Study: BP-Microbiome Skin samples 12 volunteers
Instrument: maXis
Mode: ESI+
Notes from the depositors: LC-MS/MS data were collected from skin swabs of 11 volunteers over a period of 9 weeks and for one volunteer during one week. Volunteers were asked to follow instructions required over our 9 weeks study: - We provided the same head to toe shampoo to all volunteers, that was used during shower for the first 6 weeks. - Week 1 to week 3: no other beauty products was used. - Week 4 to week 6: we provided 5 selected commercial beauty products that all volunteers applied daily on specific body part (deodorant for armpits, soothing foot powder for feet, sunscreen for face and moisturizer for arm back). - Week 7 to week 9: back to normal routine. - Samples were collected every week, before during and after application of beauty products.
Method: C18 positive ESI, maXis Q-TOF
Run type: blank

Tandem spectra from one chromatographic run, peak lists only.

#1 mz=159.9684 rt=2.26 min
m/z;abundance
97.9705;494
113.9627;190
125.9826;354
130.9643;367
133.9753;297
137.9832;240
140.9624;310
141.9542;297
142.0573;380
142.9020;190
148.9824;196
159.9700;1000

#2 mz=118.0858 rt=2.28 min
m/z;abundance
99.0071;16
118.0846;1000

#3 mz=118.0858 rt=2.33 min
m/z;abundance
81.9330;92
118.0871;1000

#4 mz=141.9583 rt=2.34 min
m/z;abundance
82.0410;88
88.9510;1000
100.9471;574
118.0175;559

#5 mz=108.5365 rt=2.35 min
m/z;abundance
87.0025;1000
90.9438;380
91.3917;233
97.5135;496
98.5129;977
98.5350;682
105.0159;512

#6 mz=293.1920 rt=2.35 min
m/z;abundance
102.0918;522
128.9541;67
183.0469;478
193.1375;833
202.1092;1000
224.9266;322
233.0817;378
239.1358;578
242.2321;67
293.1907;600

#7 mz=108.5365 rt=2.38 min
m/z;abundance
86.0060;108
87.0045;1000
90.9457;317
98.9775;94
105.0098;439

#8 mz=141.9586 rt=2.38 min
m/z;abundance
102.0085;984
104.9630;859
106.9211;1000
111.0369;937
116.9660;625
117.9679;531
120.0193;906
123.0457;484

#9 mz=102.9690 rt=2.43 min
m/z;abundance
79.0149;606
84.9565;394
88.0215;1000
91.0253;439
94.9298;348
97.0292;356
99.9589;114

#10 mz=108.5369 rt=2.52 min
m/z;abundance
95.9883;464
96.0098;1000

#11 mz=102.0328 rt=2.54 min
m/z;abundance
79.0157;534
83.5896;298
88.0218;1000
90.5255;461
96.6439;34
97.0273;388
99.5286;376

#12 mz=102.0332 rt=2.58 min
m/z;abundance
88.0226;500
97.0263;1000
99.5340;556

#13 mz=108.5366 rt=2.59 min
m/z;abundance
87.0062;1000
96.0075;919
98.0167;973

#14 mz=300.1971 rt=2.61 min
m/z;abundance
89.0580;381
99.0488;492
104.0871;112
113.0922;589
123.1208;291
145.0512;216
170.1158;299
192.8298;261
193.1439;1000
194.1405;336
202.1091;396
226.0133;351
242.9693;381
267.1708;306
274.0182;552
300.1951;731

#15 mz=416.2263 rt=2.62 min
m/z;abundance
123.1140;290
123.9715;109
124.1220;246
129.0490;33
145.0488;312
202.1063;301
216.1224;1000
217.1307;339
229.1141;284
242.1395;344
255.1788;164
288.1179;224
335.1836;164
356.9101;60
363.1488;202
371.2090;148
375.1837;235
382.8192;33
413.2004;208
416.2240;388

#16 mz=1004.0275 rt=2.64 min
m/z;abundance
265.9472;389
400.9835;344
453.0471;198
470.9494;267
531.0579;221
544.7972;397
566.9368;298
589.5076;198
592.9685;221
603.7685;351
608.8837;313
632.8466;221
639.0880;389
680.7951;313
691.6265;115
701.0267;313
746.9244;176
749.4638;46
764.7628;115
836.9152;221
838.8658;214
847.3278;275
863.2863;359
917.9243;99
920.7391;168
920.9803;252
944.0010;1000
944.1554;397
944.9890;260
945.3920;176
945.9667;168
982.9447;321

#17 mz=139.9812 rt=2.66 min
m/z;abundance
84.9548;455
98.9577;482
102.9665;330
113.9627;509
116.9657;589
117.9679;420
120.9816;991
123.9360;402
139.9827;1000

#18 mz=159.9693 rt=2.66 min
m/z;abundance
113.9585;528
131.9717;639
141.9541;546
159.9670;1000

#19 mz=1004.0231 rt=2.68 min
m/z;abundance
80.9499;174
124.1352;31
231.0891;354
238.1900;31
315.2076;313
447.7733;123
570.7391;190
580.7701;138
583.7874;87
591.2463;87
596.8715;31
619.4805;190
632.7764;138
674.8018;31
732.7955;164
745.1758;138
779.8441;92
791.3722;210
814.7615;31
827.6359;103
858.4916;277
867.9065;97
885.2689;133
890.7426;174
898.9370;133
908.0492;138
935.0173;123
943.9734;1000
944.0139;502
944.9901;113
945.3367;56
946.0092;231
956.2537;215
959.5269;169
985.1021;138

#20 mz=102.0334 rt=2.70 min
m/z;abundance
79.0166;940
84.9180;582
97.0281;1000

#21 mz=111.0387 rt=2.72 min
m/z;abundance
77.9958;862
87.0080;737
88.0253;538
97.0281;1000
99.0128;913

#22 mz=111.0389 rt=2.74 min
m/z;abundance
79.0153;317
82.9366;267
87.0038;1000
88.0222;600
91.0215;67
96.0097;400
98.9814;89
99.0118;850
100.0742;94
101.0070;267
105.0037;122
105.9960;133
108.0195;317

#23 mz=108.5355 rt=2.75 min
m/z;abundance
87.0044;983
90.9438;1000
96.8765;845
104.0039;707

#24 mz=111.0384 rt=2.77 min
m/z;abundance
87.0025;1000
88.0235;585
96.0078;854
97.0301;768
99.0129;841
102.0306;732
102.1370;329
108.0154;890
108.9534;402
109.0260;512

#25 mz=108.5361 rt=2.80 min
m/z;abundance
90.9514;303
97.0371;90
97.5135;293
98.5101;1000
98.6416;65
102.6722;30

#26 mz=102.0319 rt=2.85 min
m/z;abundance
79.0157;802
82.0249;1000
83.0489;604
88.0235;833
90.1210;208
91.0254;635
97.0262;750
99.0211;646

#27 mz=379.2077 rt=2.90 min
m/z;abundance
157.0872;347
176.0366;388
204.0780;488
216.1212;231
232.0784;322
250.7870;256
250.9382;207
250.9602;116
254.2556;50
260.1182;132
295.9138;430
332.9635;281
345.1707;397
354.2524;281
355.1996;190
360.2302;380
360.8417;215
379.2027;1000

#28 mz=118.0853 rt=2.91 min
m/z;abundance
116.9683;94
117.9701;118
118.0371;94
118.0861;1000
118.1602;42

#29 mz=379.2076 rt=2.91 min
m/z;abundance
111.1201;354
157.0200;336
203.0514;345
216.1272;469
226.0253;292
227.0216;283
242.0592;53
249.8561;496
260.1055;558
280.9889;372
300.7208;53
309.1351;504
340.9697;221
360.6945;133
360.8720;381
362.4106;434
362.7967;115
363.8577;531
371.4083;53
379.2057;1000

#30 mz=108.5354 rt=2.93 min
m/z;abundance
87.0023;1000
98.0108;625
99.0132;677
105.0160;573

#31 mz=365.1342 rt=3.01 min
m/z;abundance
171.0817;514
227.1923;446
273.1008;716
303.0279;514
305.9904;392
325.2067;594
339.3783;1000
340.9952;473
341.2082;581
341.9834;500
357.2219;527
357.8684;432
359.2423;621
362.1229;459

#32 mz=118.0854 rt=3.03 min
m/z;abundance
102.0567;268
118.0855;1000

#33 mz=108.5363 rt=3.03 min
m/z;abundance
86.4767;398
87.0057;593
89.5069;593
90.9476;390
97.5155;525
98.5112;1000

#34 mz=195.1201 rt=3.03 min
m/z;abundance
97.0253;291
136.0472;453
139.0735;539
160.9829;470
195.1223;1000

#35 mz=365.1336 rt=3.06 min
m/z;abundance
109.0260;191
111.1157;128
133.0816;205
197.1489;135
227.1172;125
248.7949;21
265.3314;198
310.9514;226
321.8810;135
323.0019;108
330.9133;226
342.1523;73
345.1815;163
362.9781;188
365.1375;1000

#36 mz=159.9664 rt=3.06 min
m/z;abundance
90.9741;454
97.9596;435
131.9694;611
139.0547;370
141.9707;602
159.9674;1000

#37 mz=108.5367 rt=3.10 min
m/z;abundance
86.0023;545
87.0007;740
87.0211;1000
98.0128;753

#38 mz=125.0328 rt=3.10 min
m/z;abundance
91.1013;765
92.0239;1000
101.8641;147
125.0295;632

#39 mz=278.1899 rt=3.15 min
m/z;abundance
80.9482;328
87.0433;434
137.0996;229
220.9376;533
233.1316;402
234.1300;295
237.0439;549
255.9160;361
261.9745;467
278.1884;1000

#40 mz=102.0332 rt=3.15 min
m/z;abundance
79.0158;852
88.0234;1000
97.0293;593
97.0899;319
99.0111;104
